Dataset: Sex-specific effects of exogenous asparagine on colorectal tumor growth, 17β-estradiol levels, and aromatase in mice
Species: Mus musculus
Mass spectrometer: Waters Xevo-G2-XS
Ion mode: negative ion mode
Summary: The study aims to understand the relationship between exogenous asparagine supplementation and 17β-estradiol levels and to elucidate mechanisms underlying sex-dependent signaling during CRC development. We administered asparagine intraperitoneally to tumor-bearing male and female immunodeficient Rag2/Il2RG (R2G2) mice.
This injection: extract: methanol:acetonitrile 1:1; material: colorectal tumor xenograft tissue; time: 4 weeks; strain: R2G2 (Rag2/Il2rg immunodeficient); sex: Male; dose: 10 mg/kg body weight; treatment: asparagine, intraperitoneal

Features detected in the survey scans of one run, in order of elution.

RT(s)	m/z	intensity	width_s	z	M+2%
30	307.155	4.8e3	4	-	-
30	409.308	4.6e3	3	1	-
30	709.503	4.2e3	2	1	-
30	694.566	3.4e3	2	-	-
30	615.147	3.2e3	2	1	-
30	647.518	2.5e3	2	-	-
30	697.538	2.4e3	2	-	-
30	589.059	2.3e3	3	-	-
30	606.048	1.8e3	3	1	-
30	561.064	1.8e3	2	-	-
30	747.060	1.5e3	2	-	-
30	217.926	1.5e3	2	-	-
30	775.075	1.5e3	2	-	-
30	605.049	1.3e3	2	-	-
30	276.989	1.3e3	1	-	-
30	719.576	1.1e3	2	-	-
30	587.156	1.0e3	1	-	-
30	918.086	9.8e2	1	-	-
30	619.053	6.3e3	3	1	33
30	305.212	5.4e3	4	1	-
30	599.059	3.0e3	3	-	-
30	665.059	2.0e3	2	-	-
30	228.981	1.9e3	2	-	-
30	1021.616	1.5e3	1	-	-
31	545.044	5.4e3	3	-	-
31	171.979	5.0e3	3	-	-
31	305.027	4.2e3	3	-	-
31	82.953	3.2e3	4	-	-
31	571.133	2.8e3	3	-	-
31	319.229	2.0e3	7	-	-
31	469.034	2.0e3	3	-	-
31	373.043	1.8e3	4	-	-
31	142.991	1.8e3	2	-	-
31	1083.761	1.6e3	4	-	-
31	307.008	1.5e3	2	-	-
31	259.002	1.3e3	2	-	-
31	135.969	1.0e3	2	-	-
31	165.039	5.4e3	3	-	-
31	321.171	5.1e3	3	-	-
31	181.989	4.9e3	4	-	-
31	428.873	4.7e3	2	-	-
31	430.868	4.3e3	2	-	-
31	698.283	2.7e3	3	-	-
31	426.872	2.4e3	2	-	-
31	717.561	2.1e3	4	-	-
31	217.123	1.9e3	2	-	-
31	367.025	1.8e3	3	-	-
31	166.012	1.7e3	2	-	-
31	491.866	1.6e3	2	-	-
31	299.025	1.6e3	4	-	-
31	785.454	1.4e3	2	-	-
31	197.153	1.1e3	5	-	-
32	291.199	8.3e3	4	-	-
32	609.472	8.1e3	4	-	-
32	613.500	8.0e3	4	1	17
32	627.518	6.5e3	4	-	-
32	673.534	4.8e3	4	1	-
32	669.507	4.4e3	4	1	-
32	417.235	4.3e3	2	-	-
32	741.429	3.8e3	3	1	-
32	443.037	3.7e3	2	-	-
32	731.402	3.6e3	3	1	-
32	700.522	2.9e3	4	-	-
32	278.183	2.6e3	3	-	-
32	275.165	2.6e3	4	-	-
32	633.470	2.5e3	4	-	-
32	112.984	2.3e3	6	-	-
32	672.524	2.2e3	4	-	-
32	702.529	2.2e3	4	-	-
32	1057.742	2.0e3	4	1	81
32	152.982	1.9e3	2	-	-
32	676.624	1.8e3	4	-	-
32	189.126	1.8e3	2	-	-
32	292.199	1.6e3	4	-	-
32	373.164	1.6e3	2	-	-
32	617.412	1.4e3	3	-	-
32	728.550	1.4e3	3	-	-
32	163.110	1.3e3	4	-	-
32	477.258	1.2e3	2	-	-
32	595.453	1.2e3	2	-	-
32	249.149	9.8e3	2	-	-
32	309.039	8.9e3	3	1	23
32	623.488	5.5e3	4	-	-
32	925.746	4.9e3	2	1	-
32	901.750	4.7e3	2	1	59
32	131.033	4.4e3	2	-	-
32	899.733	3.8e3	2	-	-
32	257.100	3.8e3	3	-	-
32	350.175	3.8e3	2	-	-
32	469.388	3.2e3	2	-	-
32	939.757	3.0e3	2	-	-
32	227.200	2.9e3	2	-	-
32	369.189	2.7e3	3	-	-
32	913.746	2.7e3	2	-	-
32	592.983	2.6e3	2	-	-
32	923.732	2.5e3	2	-	-
32	1033.743	2.3e3	4	1	-
32	278.067	2.2e3	4	-	-
32	208.097	2.0e3	2	-	-
32	951.755	1.9e3	2	-	-
